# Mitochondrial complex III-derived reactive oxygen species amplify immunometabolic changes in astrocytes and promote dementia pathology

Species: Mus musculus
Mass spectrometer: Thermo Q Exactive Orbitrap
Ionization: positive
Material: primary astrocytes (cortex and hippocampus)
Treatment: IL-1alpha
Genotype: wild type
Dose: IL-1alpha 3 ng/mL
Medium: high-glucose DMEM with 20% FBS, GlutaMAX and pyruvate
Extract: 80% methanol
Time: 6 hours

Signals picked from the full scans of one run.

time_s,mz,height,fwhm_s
652,320.036,1.8e5,11
652,179.092,1.6e5,30
652,558.601,1.6e5,8
652,76.042,1.6e5,7
652,462.559,1.4e5,8
652,228.111,1.3e5,11
652,350.101,1.3e5,11
652,294.040,1.2e5,11
652,246.156,1.2e5,15
652,580.583,1.2e5,6
652,273.107,1.0e5,14
652,265.069,8.4e4,11
652,168.076,8.4e4,17
652,230.139,6.6e4,18
652,102.091,5.7e4,12
653,239.138,4.4e5,20
653,106.046,4.3e5,6
653,195.003,4.0e5,11
653,360.149,3.9e5,20
653,244.077,3.3e5,9
653,342.072,2.2e5,8
653,214.067,2.1e5,15
653,182.081,1.6e5,19
653,112.087,1.5e5,33
653,289.048,1.5e5,14
653,475.068,1.3e5,8
653,173.021,1.3e5,11
653,266.059,1.2e5,7
653,345.126,1.2e5,9
653,106.044,1.1e5,12
653,111.074,1.1e5,13
653,137.082,1.0e5,27
653,668.143,9.6e4,6
653,119.058,9.5e4,9
653,220.063,9.0e4,9
653,677.121,8.8e4,6
653,514.580,8.0e4,7
653,325.112,7.3e4,15
653,295.113,7.3e4,6
653,82.052,6.5e4,15
653,171.095,6.3e4,9
653,127.086,6.0e4,13
653,771.262,5.8e4,13
654,349.117,3.1e5,19
654,365.057,2.8e5,8
654,156.082,2.3e5,14
654,244.092,1.7e5,9
654,879.169,1.5e5,8
654,204.086,1.3e5,17
654,156.085,1.2e5,9
654,203.051,1.1e5,11
654,185.053,9.5e4,7
654,407.052,9.2e4,7
654,176.092,8.6e4,11
654,210.022,8.4e4,13
654,276.000,8.3e4,7
654,241.154,7.7e4,14
654,227.004,7.5e4,6
654,172.060,6.8e4,9
654,154.016,6.5e4,9
654,185.092,6.3e4,14
654,156.066,5.8e4,17
654,102.066,5.3e4,12
655,418.192,2.1e5,11
655,114.055,1.9e5,13
655,378.115,1.7e5,14
655,150.058,1.4e5,13
655,475.083,1.3e5,7
655,470.085,1.3e5,7
655,362.101,1.2e5,11
655,492.081,1.2e5,7
655,558.130,9.9e4,6
655,141.066,8.8e4,20
655,791.126,8.7e4,7
655,142.948,7.5e4,12
655,151.023,7.2e4,8
655,72.081,7.1e4,13
657,146.165,2.5e5,21
657,261.144,2.2e5,13
657,470.100,2.2e5,7
657,128.032,2.0e5,7
657,294.061,1.8e5,8
657,205.022,1.6e5,8
657,306.061,1.5e5,9
657,367.120,1.5e5,7
657,99.055,1.3e5,32
657,441.051,1.3e5,7
657,210.072,1.2e5,11
657,276.166,1.1e5,10
657,597.110,1.0e5,6
657,448.165,1.0e5,7
657,353.020,9.6e4,7
657,231.064,9.2e4,9
657,277.037,9.1e4,7
657,473.119,7.9e4,6
657,130.097,7.7e4,9
657,312.177,7.7e4,11
657,257.041,7.0e4,7
657,217.060,6.9e4,11
657,139.050,6.7e4,31
